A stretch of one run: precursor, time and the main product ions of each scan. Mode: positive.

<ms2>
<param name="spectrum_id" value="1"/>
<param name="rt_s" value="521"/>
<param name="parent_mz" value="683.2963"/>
<peak_mz>683.2986 572.2200 571.2220 570.2151 504.2757 499.1786 391.1929 322.1745 308.1574</peak_mz>
<height>100 6 20 86 14 12 21 5 8</height>
</ms2>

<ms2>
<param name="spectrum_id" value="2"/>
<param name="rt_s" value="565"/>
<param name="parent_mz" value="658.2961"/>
<peak_mz>637.8060 637.3046 636.8040 636.3033 633.8121 633.3058 619.8120 581.2658 580.7625 580.2631 579.7607 577.2565 576.7544 544.2415 523.7234 523.2200 498.7248 440.1830 340.1447 300.1921 203.1402 187.0710</peak_mz>
<height>12 26 68 100 8 7 7 7 15 52 76 10 11 7 10 11 7 6 6 13 9 8</height>
</ms2>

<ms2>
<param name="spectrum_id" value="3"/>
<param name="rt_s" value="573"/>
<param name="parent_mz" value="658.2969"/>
<peak_mz>648.2971 637.8089 637.3047 636.8033 636.3022 633.8114 633.3080 581.2657 580.7642 580.2628 579.7619 576.7565 544.7437 524.2278 523.7217 523.2195 440.1846 340.1469 300.1909 284.1592 203.1410 187.0713</peak_mz>
<height>6 7 27 70 80 16 9 8 26 75 100 6 6 7 5 15 7 5 8 5 15 11</height>
</ms2>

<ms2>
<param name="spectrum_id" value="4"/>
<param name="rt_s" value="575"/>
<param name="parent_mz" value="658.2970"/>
<peak_mz>648.2975 641.2906 637.3076 636.8063 636.3031 634.3098 633.8078 633.3101 619.8145 619.3133 599.7878 591.7539 580.7626 580.2642 579.7614 544.2482 523.2204 499.7341 440.1835 421.2417 300.1910 203.1395</peak_mz>
<height>8 7 21 48 73 7 13 11 10 9 9 9 17 52 100 9 11 8 8 9 18 16</height>
</ms2>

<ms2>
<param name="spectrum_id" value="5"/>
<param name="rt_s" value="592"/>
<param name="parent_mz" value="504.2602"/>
<peak_mz>504.2623 489.3004 487.2534 486.2505</peak_mz>
<height>100 3 6 17</height>
</ms2>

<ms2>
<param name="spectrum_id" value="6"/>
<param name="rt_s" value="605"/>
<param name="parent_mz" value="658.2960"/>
<peak_mz>658.2990 654.2977 637.8042 637.3054 636.8043 636.3040 633.8129 633.3052 619.3098 603.2519 602.7545 602.2568 601.7560 600.7450 580.7623 580.2623 579.7622 576.7563 546.2070 545.2139 523.2145 300.1935</peak_mz>
<height>33 6 8 19 75 100 7 11 6 8 8 13 24 9 17 51 64 6 7 8 9 6</height>
</ms2>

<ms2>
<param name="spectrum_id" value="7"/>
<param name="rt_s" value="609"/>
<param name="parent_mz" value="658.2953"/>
<peak_mz>658.2999 641.3160 637.8091 637.3054 636.8058 636.3041 633.3101 603.7516 603.2520 602.7554 602.2582 601.7567 581.2620 580.7644 580.2635 579.7623 546.2081 545.2130 523.7210 523.2195 487.7019 300.1923</peak_mz>
<height>27 6 8 25 81 100 5 5 6 22 35 28 7 15 43 81 6 8 5 13 6 8</height>
</ms2>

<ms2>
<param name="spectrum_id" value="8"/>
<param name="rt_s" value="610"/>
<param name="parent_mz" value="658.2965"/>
<peak_mz>658.2996 637.8100 637.3062 636.8051 636.3033 603.7477 603.2486 602.7512 602.2569 601.7576 600.7480 599.2489 581.2615 580.7646 580.2630 579.7614 545.2123 524.2226 523.2176 316.1872 300.1897 203.1384</peak_mz>
<height>33 11 42 75 100 6 11 14 22 34 7 7 8 11 47 84 7 6 10 6 10 9</height>
</ms2>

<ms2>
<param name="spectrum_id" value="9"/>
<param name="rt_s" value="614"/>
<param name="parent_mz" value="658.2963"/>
<peak_mz>658.2977 637.8022 637.3058 636.8051 636.3033 604.2491 603.7490 603.2454 602.7462 602.2603 601.7551 601.2516 600.7492 580.7649 580.2626 579.7606 558.2208 545.2160 523.7203 523.2184 440.1807 203.1389</peak_mz>
<height>45 10 25 75 100 8 7 29 38 25 44 13 13 15 48 57 9 10 10 13 10 9</height>
</ms2>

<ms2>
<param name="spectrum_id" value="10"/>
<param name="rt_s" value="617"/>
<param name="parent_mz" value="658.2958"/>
<peak_mz>658.2986 637.8070 637.3063 636.8053 636.3045 625.3108 604.2521 603.7515 603.2484 602.7504 602.2574 601.7557 601.2502 600.7488 599.7365 581.2712 580.2672 579.7615 577.2916 545.2130 300.1909 203.1405</peak_mz>
<height>33 8 21 75 100 6 7 13 19 25 20 40 13 19 6 7 22 58 6 9 10 8</height>
</ms2>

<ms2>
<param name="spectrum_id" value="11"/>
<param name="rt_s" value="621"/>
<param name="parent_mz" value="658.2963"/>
<peak_mz>658.2986 656.2890 637.8101 637.3056 636.8040 636.3038 603.2518 602.7562 602.2579 601.7557 600.7509 599.2499 598.7457 580.7646 580.2612 579.7612 566.2360 546.2162 545.7153 545.2146 542.2059 523.2166</peak_mz>
<height>100 3 2 4 10 14 5 16 35 53 4 5 4 3 9 8 2 6 7 12 2 3</height>
</ms2>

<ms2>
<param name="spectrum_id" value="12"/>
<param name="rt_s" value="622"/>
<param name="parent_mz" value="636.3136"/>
<peak_mz>559.1999 558.1982 521.2327 460.1292 459.1286 429.1924 415.2537 399.2591 317.1899 316.1859 301.1925 300.1907 298.1750 284.1592 282.1819 213.1232 203.1396 203.1033 197.1274 185.1290 185.0934 169.0977</peak_mz>
<height>8 29 6 16 49 9 13 23 17 100 12 73 11 7 12 10 68 11 13 16 14 12</height>
</ms2>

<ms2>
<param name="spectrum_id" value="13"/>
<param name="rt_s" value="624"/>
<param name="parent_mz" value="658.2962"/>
<peak_mz>658.2989 655.7888 655.2900 637.3062 636.8045 636.3036 603.2590 602.7598 602.2573 601.7562 600.7469 599.2474 598.7476 580.7650 580.2631 579.7612 566.2374 546.2177 545.7158 545.2138 520.2730 509.6956</peak_mz>
<height>100 2 2 2 5 8 4 13 29 45 2 4 3 2 4 6 2 2 8 13 2 2</height>
</ms2>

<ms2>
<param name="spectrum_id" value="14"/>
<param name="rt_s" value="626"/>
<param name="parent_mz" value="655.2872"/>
<peak_mz>602.7581 602.2557 601.7547 595.2505 579.7622 566.7393 566.2357 546.7235 546.2175 545.7156 545.2144 538.2076 537.7159 523.2179 521.2768 520.2726 510.6967 510.1968 509.6965 506.6894 407.1880 350.1293</peak_mz>
<height>14 36 45 10 10 10 12 9 21 49 100 6 6 10 6 8 6 16 34 6 23 11</height>
</ms2>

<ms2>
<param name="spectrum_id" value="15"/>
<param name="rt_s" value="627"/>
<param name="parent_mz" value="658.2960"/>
<peak_mz>658.2987 655.7913 637.3039 636.8046 636.3028 604.7555 603.7605 603.2584 602.7585 602.2574 601.7558 601.2499 600.7478 599.2478 580.7642 580.2632 579.7621 566.2369 545.7155 545.2150 520.2726 407.1891</peak_mz>
<height>100 2 4 8 18 3 2 7 11 34 51 4 3 4 2 5 9 3 9 17 2 2</height>
</ms2>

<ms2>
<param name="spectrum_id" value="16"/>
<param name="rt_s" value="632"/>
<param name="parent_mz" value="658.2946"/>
<peak_mz>658.2979 637.3080 636.8047 636.3019 603.7504 603.2614 602.7545 602.2575 601.7559 601.2517 600.7498 598.7461 580.7590 580.2625 579.7581 558.2162 546.2542 546.2123 545.7164 545.2141 520.2758 300.1910</peak_mz>
<height>100 7 14 18 4 13 18 39 56 4 10 4 3 6 8 4 4 4 4 15 4 3</height>
</ms2>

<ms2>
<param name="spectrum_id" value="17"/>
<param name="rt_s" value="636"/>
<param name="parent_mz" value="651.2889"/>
<peak_mz>651.2916 647.8120 633.8134 633.3029 625.8162 595.7518 595.2503 594.7527 594.2594 593.7579 591.7661 539.2084 538.7094 538.2108 537.2120 504.2823 459.1263 440.6884 440.1815 316.1845 300.1911 203.1397</peak_mz>
<height>100 9 5 6 7 11 26 26 24 44 5 6 7 11 6 7 6 8 13 9 15 9</height>
</ms2>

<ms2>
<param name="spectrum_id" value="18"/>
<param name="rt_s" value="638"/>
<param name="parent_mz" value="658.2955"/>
<peak_mz>658.2980 648.2991 637.3085 636.8040 636.3025 604.7505 603.2576 602.7526 602.2560 601.7551 601.2518 600.7487 580.2612 579.7594 558.2280 546.2097 545.7143 545.2122 544.2063 523.2161 520.2708 203.1413</peak_mz>
<height>100 4 4 9 26 5 9 19 40 55 17 30 5 13 6 7 10 23 9 7 5 4</height>
</ms2>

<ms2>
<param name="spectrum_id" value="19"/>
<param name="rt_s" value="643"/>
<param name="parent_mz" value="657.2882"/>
<peak_mz>657.2908 654.7835 602.7563 602.2552 601.7533 601.2502 600.7486 599.2471 598.2437 597.7420 565.7319 565.2313 545.7134 545.2107 544.7090 544.2064 541.7014 518.2577 508.6869</peak_mz>
<height>100 3 4 9 26 53 71 2 5 5 3 3 4 8 15 22 2 3 3</height>
</ms2>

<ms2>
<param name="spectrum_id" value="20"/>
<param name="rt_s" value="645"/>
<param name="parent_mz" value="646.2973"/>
<peak_mz>646.2999 643.2933 633.3058 632.8028 632.3012 597.7727 590.2609 589.7579 584.2757 583.7753 459.1275 441.1870 440.6859 440.1837 435.2209 337.2331 336.1507 336.1278 335.1239 322.1367 300.1916 203.1391</peak_mz>
<height>24 15 12 13 23 15 17 21 15 17 26 14 48 100 17 13 12 17 56 19 22 27</height>
</ms2>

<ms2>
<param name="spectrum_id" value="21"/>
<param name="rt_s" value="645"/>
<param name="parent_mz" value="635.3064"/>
<peak_mz>586.2758 559.2006 558.1978 477.1426 460.1320 459.1284 430.1986 429.6946 429.1926 413.2414 399.2592 380.1584 379.6588 315.1745 314.1706 301.1941 300.1918 297.1639 282.1801 282.1455 203.1402 183.0773</peak_mz>
<height>10 15 65 11 17 69 11 19 29 10 14 10 13 12 31 29 100 10 8 28 70 22</height>
</ms2>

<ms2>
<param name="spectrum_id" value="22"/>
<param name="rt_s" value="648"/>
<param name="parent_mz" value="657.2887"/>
<peak_mz>657.2903 654.9057 654.7872 603.2498 602.7488 602.2556 601.7529 601.2507 600.7488 598.2399 597.7387 565.2296 546.2134 545.7122 545.2097 544.7084 544.2073 518.2560 508.6883</peak_mz>
<height>100 2 2 3 8 11 28 50 64 4 6 4 2 3 7 15 21 3 3</height>
</ms2>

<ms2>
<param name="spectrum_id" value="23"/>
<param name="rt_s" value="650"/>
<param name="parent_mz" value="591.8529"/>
<peak_mz>591.8552 589.3448 583.3495 577.3473 576.8476 576.3437 575.8416 573.8281 573.3333 572.8335 555.8450 554.3361 308.1940</peak_mz>
<height>100 5 3 4 14 22 32 2 2 3 2 2 3</height>
</ms2>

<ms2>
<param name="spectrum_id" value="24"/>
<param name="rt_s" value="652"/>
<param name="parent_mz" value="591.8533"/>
<peak_mz>591.8555 589.3456 588.8503 583.3458 582.8485 577.8500 577.3491 576.8472 576.3447 575.8420 573.8333 573.3378 572.8345 226.9496</peak_mz>
<height>100 2 2 2 2 2 6 11 22 33 2 4 4 2</height>
</ms2>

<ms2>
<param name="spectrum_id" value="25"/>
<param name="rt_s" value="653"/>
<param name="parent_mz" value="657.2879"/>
<peak_mz>657.2905 653.2856 636.8047 636.3047 605.2487 603.7482 603.2473 602.7465 602.2545 601.7532 601.2496 600.7485 599.7375 567.2278 558.2215 546.7052 546.2037 545.7111 545.2106 544.7066 544.2076 225.1206</peak_mz>
<height>100 5 5 5 4 9 33 55 20 37 56 67 7 8 9 9 10 5 10 13 19 5</height>
</ms2>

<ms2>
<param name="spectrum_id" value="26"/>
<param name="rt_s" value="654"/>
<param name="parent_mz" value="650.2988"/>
<peak_mz>650.3010 595.2621 594.7612 594.2606 593.7588 591.2504 590.7510 538.2189 537.7184 537.2168 504.2768 501.6983</peak_mz>
<height>100 4 11 38 53 2 2 4 11 15 2 2</height>
</ms2>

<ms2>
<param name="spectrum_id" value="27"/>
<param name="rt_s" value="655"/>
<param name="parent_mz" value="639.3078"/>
<peak_mz>639.3088 625.8138 625.3121 591.2849 590.7836 583.2690 582.7682 577.2894 576.7862 569.2716 568.7716 459.1284 440.6845 440.1840 421.2405 322.1716 308.1577 301.1949 300.1913 203.1400 197.1298 187.1085</peak_mz>
<height>70 63 72 35 35 25 53 25 42 25 33 23 36 94 30 27 23 25 100 81 26 38</height>
</ms2>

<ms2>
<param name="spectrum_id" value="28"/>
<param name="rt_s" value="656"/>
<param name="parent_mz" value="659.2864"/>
<peak_mz>659.2883 657.2911 605.2513 604.7504 604.2487 603.7498 603.2485 602.7466 602.2581 601.7547 601.2495 600.7482 567.7278 567.2308 558.7220 558.2215 546.7058 546.2045 544.7087 544.2064 300.1932 225.1221</peak_mz>
<height>100 22 4 7 4 11 32 49 9 16 18 17 4 4 6 9 9 16 4 4 3 6</height>
</ms2>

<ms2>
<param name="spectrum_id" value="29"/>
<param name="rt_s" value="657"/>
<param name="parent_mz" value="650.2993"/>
<peak_mz>650.3016 595.2633 594.7623 594.2611 593.7595 591.2532 590.7502 538.2205 537.7193 537.2172 504.2781</peak_mz>
<height>100 3 11 30 49 2 2 3 8 17 2</height>
</ms2>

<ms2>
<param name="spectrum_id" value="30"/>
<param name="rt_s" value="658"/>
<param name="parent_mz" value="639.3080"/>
<peak_mz>639.3091 626.3133 625.8146 625.3130 591.2841 590.7838 583.2690 582.7668 576.7866 568.7693 558.1981 459.1277 440.6868 440.1838 421.2408 399.2596 322.1725 308.1580 300.1915 203.1399 187.1089 169.0983</peak_mz>
<height>48 21 55 75 21 29 24 34 42 27 20 20 28 76 29 28 30 23 100 70 30 19</height>
</ms2>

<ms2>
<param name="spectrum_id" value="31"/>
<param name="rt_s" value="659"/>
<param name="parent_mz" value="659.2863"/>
<peak_mz>659.2883 657.2908 604.2509 603.7484 603.2465 602.7464 602.2563 601.7536 601.2498 600.7476 599.7380 567.7279 567.2273 558.7213 558.2222 546.7035 546.2055 545.2119 544.7084 544.2065 501.6785 225.1214</peak_mz>
<height>100 18 3 11 32 53 5 14 12 15 2 4 5 4 7 7 12 4 3 5 3 6</height>
</ms2>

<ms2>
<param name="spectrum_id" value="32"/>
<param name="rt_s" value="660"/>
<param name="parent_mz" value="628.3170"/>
<peak_mz>626.4077 565.2875 564.7855 559.1995 558.1956 557.7818 460.1313 459.1277 431.1357 429.1952 422.1876 400.2621 399.2585 381.2476 301.1943 300.1910 282.1815 268.1658 203.1400 197.1284 187.1088 169.0983</peak_mz>
<height>5 6 5 8 20 6 6 35 5 5 5 5 14 7 16 100 14 5 31 10 5 10</height>
</ms2>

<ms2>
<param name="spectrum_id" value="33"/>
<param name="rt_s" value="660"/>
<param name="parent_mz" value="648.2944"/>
<peak_mz>648.2972 595.2625 594.7615 594.2601 593.7588 591.7545 591.2523 590.7524 547.7320 547.2305 538.2189 537.7187 537.2172 504.2763 440.6849 440.1846 391.1930 203.1394</peak_mz>
<height>6 3 19 65 100 3 4 6 5 7 4 20 36 5 4 8 3 4</height>
</ms2>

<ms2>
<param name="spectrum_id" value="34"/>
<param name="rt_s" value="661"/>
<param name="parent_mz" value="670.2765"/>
<peak_mz>670.2778 667.7990 667.2825 666.3129 665.8016 661.7891 661.2965 615.2427 614.7407 614.2382 613.7372 609.2698 570.2147 569.7170 569.2149 558.2005 557.6959 557.1974 548.2255 512.6683 247.1014 225.1209</peak_mz>
<height>85 8 6 7 7 6 9 6 17 61 100 7 9 19 32 6 22 36 7 9 6 10</height>
</ms2>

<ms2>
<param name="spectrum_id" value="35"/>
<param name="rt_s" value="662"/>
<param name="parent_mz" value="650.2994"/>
<peak_mz>650.3014 648.7993 648.2964 595.2628 594.7627 594.2609 593.7590 591.2513 590.7479 548.2348 547.7336 547.2307 538.2184 537.7185 537.2171 504.2775 501.6996 440.6865 440.1831 391.1937 300.1912 203.1394</peak_mz>
<height>100 3 2 4 14 32 53 3 2 3 2 4 3 11 18 3 2 3 5 2 2 2</height>
</ms2>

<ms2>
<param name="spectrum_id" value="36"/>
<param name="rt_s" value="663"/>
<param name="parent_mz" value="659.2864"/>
<peak_mz>659.2885 657.2914 604.2523 603.7494 603.2469 602.7457 602.2561 601.7554 601.2506 600.7476 567.7300 567.2272 558.7236 558.2216 546.7057 546.2052 545.7182 545.2111 544.7076 544.2066 510.6863 225.1211</peak_mz>
<height>100 29 4 10 35 58 6 15 19 19 3 7 6 11 7 12 3 4 6 5 4 5</height>
</ms2>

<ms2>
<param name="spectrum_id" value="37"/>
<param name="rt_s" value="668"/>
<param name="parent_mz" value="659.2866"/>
<peak_mz>659.2898 657.2915 636.3034 603.7473 603.2492 602.7465 602.2560 601.7552 601.2512 600.7513 600.2421 567.2296 558.7195 558.2219 546.7074 546.2059 545.7152 545.2161 544.7133 544.2063 511.1892 225.1213</peak_mz>
<height>100 91 7 15 40 71 27 41 54 59 7 13 6 8 11 14 7 11 16 22 7 11</height>
</ms2>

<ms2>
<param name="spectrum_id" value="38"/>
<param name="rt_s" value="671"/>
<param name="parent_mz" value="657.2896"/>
<peak_mz>657.2935 652.7841 652.2851 636.2988 603.7497 603.2469 602.7456 602.2564 601.7545 601.2503 600.7505 596.2392 565.2323 558.7241 558.2238 546.2104 545.7130 545.2129 544.7101 544.2656 544.2087 226.9481</peak_mz>
<height>100 7 6 6 13 21 20 23 51 62 69 7 7 5 6 7 8 15 5 6 14 5</height>
</ms2>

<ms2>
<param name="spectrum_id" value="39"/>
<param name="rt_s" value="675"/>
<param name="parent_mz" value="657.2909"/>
<peak_mz>657.2968 655.7832 652.7916 603.2473 602.7536 602.2571 601.7554 601.2531 600.7505 566.2290 565.2305 545.7147 545.2151 544.7101 544.2104 508.6919 315.1552</peak_mz>
<height>100 5 4 8 12 27 47 48 94 5 4 7 15 12 13 5 4</height>
</ms2>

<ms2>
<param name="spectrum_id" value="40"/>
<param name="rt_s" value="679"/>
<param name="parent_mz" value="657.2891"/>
<peak_mz>657.2914 652.7853 647.3067 603.2537 602.7512 602.2567 601.7540 601.2520 600.7488 579.7605 545.7162 545.2112 544.7088 544.2085 440.1799</peak_mz>
<height>100 4 3 3 7 14 49 37 58 3 4 12 13 12 3</height>
</ms2>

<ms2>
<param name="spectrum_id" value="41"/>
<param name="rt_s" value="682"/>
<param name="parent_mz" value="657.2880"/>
<peak_mz>657.2912 654.8872 654.3773 603.2560 602.7564 602.2567 601.7537 601.3469 601.2502 600.7493 599.2435 566.2347 565.7344 565.2266 546.2147 545.7141 545.2125 544.7101 544.2056 509.1894 440.1884</peak_mz>
<height>100 2 2 3 7 12 26 3 45 54 2 2 4 4 3 5 10 12 19 2 2</height>
</ms2>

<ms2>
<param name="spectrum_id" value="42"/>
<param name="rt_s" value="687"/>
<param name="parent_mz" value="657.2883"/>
<peak_mz>657.2914 654.8904 654.3842 602.7578 602.2571 601.7530 601.2521 600.7502 565.2310 545.7164 545.2082 544.7097 544.2067</peak_mz>
<height>100 5 7 9 15 29 48 55 4 7 10 11 21</height>
</ms2>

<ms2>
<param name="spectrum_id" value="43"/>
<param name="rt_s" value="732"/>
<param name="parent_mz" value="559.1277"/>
<peak_mz>559.1297 554.8715 358.0655 357.0677 356.0716 355.0675 287.0063 285.0112 283.0484 282.0526 281.0510 268.9964 267.9991 266.9986 226.0668 225.0623 224.0665 223.0637 216.9405 209.0304 208.0334 207.0330</peak_mz>
<height>100 2 2 6 5 8 2 2 3 3 6 4 6 8 1 2 3 6 2 2 3 7</height>
</ms2>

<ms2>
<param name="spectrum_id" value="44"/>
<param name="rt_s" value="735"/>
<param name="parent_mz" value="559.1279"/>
<peak_mz>559.1294 358.0673 357.0690 356.0696 355.0668 283.0465 282.0516 281.0508 268.9984 267.9990 266.9981 224.0637 223.0644 216.9424 209.0319 207.0345</peak_mz>
<height>100 5 10 10 9 6 5 7 5 7 9 5 9 6 4 6</height>
</ms2>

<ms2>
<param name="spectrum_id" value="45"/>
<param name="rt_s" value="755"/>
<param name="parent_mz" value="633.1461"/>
<peak_mz>633.1488 358.0676 357.0677 356.0697 355.0687 343.0152 342.0170 341.0172 283.0483 282.0507 281.0508 268.9961 267.9987 266.9985 226.9513 225.0613 225.0426 224.0642 223.0640 209.0314 208.0343 207.0334</peak_mz>
<height>100 3 9 10 14 3 3 5 3 3 10 5 6 12 1 3 2 4 7 1 2 5</height>
</ms2>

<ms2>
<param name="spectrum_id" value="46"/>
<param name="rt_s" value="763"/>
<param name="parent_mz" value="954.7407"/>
<peak_mz>954.7441 226.9514 200.9513</peak_mz>
<height>100 14 7</height>
</ms2>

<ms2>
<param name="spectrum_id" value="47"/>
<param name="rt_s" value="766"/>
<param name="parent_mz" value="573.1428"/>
<peak_mz>573.1448 416.0384 357.0681 356.0721 355.0688 342.0154 327.9652 283.0490 282.0517 281.0500 268.9968 267.9991 266.9983 239.0746 238.0799 237.0791 225.0609 223.0638 209.0283 208.0314 207.0321 147.0667</peak_mz>
<height>100 3 6 3 7 5 3 7 13 16 4 5 11 6 8 18 4 5 3 3 5 3</height>
</ms2>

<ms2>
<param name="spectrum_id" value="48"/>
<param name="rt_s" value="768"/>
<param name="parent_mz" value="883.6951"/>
<peak_mz>883.6989 881.7026 783.6875 411.1838 226.9528 200.9535</peak_mz>
<height>100 20 5 5 6 5</height>
</ms2>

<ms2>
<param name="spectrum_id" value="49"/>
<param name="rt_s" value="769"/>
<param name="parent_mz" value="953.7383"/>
<peak_mz>953.7413 529.4218 445.3307 311.3098 297.2968 226.9501 179.0027</peak_mz>
<height>100 4 5 4 4 4 3</height>
</ms2>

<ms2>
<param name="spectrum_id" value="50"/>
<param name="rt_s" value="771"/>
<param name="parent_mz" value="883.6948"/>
<peak_mz>883.6977 881.7038 336.9247 226.9530 200.9522 158.9645</peak_mz>
<height>100 31 4 6 5 5</height>
</ms2>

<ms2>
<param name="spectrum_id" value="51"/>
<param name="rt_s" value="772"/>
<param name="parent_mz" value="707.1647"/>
<peak_mz>707.1663 431.0853 430.0894 429.0873 371.1000 358.0661 357.0664 356.0699 355.0685 343.0151 342.0181 341.0176 283.0492 282.0516 281.0497 268.9962 267.9989 266.9988 223.0644 208.0330 207.0327 147.0679</peak_mz>
<height>100 2 2 2 2 3 8 14 16 6 7 9 3 5 8 3 3 10 7 2 5 2</height>
</ms2>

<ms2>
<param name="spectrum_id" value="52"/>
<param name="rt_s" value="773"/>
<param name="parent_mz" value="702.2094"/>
<peak_mz>429.0879 371.1006 359.0264 357.0666 356.0693 355.0688 344.0161 343.0152 342.0177 341.0170 299.0625 283.0488 282.0514 281.0508 268.9969 267.9985 266.9990 225.0441 224.0648 223.0636 207.0327 147.0675</peak_mz>
<height>15 9 5 18 29 100 5 9 19 61 5 5 12 52 5 10 44 5 6 30 20 9</height>
</ms2>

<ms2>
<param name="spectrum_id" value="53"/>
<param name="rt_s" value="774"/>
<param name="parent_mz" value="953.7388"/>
<peak_mz>953.7422 529.4261 226.9513 200.9531 158.9660</peak_mz>
<height>100 2 5 3 2</height>
</ms2>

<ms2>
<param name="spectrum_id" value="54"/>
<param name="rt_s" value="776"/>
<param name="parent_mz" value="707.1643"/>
<peak_mz>707.1669 367.2989 358.0683 357.0667 356.0696 355.0690 344.0141 343.0161 342.0176 341.0173 285.0087 283.0477 282.0521 281.0508 268.9950 268.0002 266.9992 224.0645 223.0635 207.0332 200.9528 147.0672</peak_mz>
<height>100 3 5 9 16 18 3 9 8 13 4 6 5 9 9 5 11 6 7 6 4 4</height>
</ms2>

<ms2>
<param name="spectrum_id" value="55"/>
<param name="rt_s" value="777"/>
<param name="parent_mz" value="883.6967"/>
<peak_mz>883.7000 881.7038 881.6119 336.9249 226.9530 200.9528 158.9662</peak_mz>
<height>100 32 4 4 6 5 5</height>
</ms2>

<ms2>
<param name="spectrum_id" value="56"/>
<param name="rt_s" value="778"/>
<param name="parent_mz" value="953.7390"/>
<peak_mz>953.7430 951.8305 949.8165 529.4238 445.3389 371.3118 298.2986 297.2978 277.1473 226.9534 179.0016</peak_mz>
<height>100 2 2 3 3 3 3 4 3 3 3</height>
</ms2>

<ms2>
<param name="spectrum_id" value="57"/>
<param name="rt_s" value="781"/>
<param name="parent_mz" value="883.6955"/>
<peak_mz>883.6985 881.7006 413.2663 226.9524 200.9529</peak_mz>
<height>100 28 5 4 5</height>
</ms2>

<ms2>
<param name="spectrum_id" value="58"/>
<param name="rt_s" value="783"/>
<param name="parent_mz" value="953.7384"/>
<peak_mz>953.7426 951.8203 531.4313 529.4337 445.3342 311.3128 297.2986 226.9524 200.9522 158.9668</peak_mz>
<height>100 2 2 2 2 2 2 3 2 3</height>
</ms2>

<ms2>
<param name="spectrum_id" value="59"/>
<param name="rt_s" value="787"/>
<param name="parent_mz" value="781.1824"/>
<peak_mz>781.1865 431.0851 430.0897 429.0876 372.1012 371.1005 357.0678 356.0699 355.0690 343.0148 342.0175 341.0178 299.0605 283.0489 282.0521 281.0512 268.9966 268.0003 266.9986 223.0640 207.0339 147.0676</peak_mz>
<height>100 3 2 3 2 3 9 15 31 6 7 13 2 4 7 16 3 3 9 6 5 3</height>
</ms2>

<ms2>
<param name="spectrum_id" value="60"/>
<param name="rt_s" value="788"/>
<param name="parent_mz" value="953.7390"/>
<peak_mz>953.7418 950.8260 949.8102 697.6152 529.4265 445.3312 382.3925 311.3137 298.2990 297.2959 226.9513 200.9539 193.0553 158.9663</peak_mz>
<height>100 1 2 2 2 2 1 3 2 3 4 2 2 2</height>
</ms2>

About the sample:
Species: Streptomyces
Acquired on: Bruker maXis ESI Quadrupole TOF
This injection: extract: methanol, solid phase extraction; material: agar culture extract; medium: YPM agar
Keywords: Streptomyces, Insect-associated
Repository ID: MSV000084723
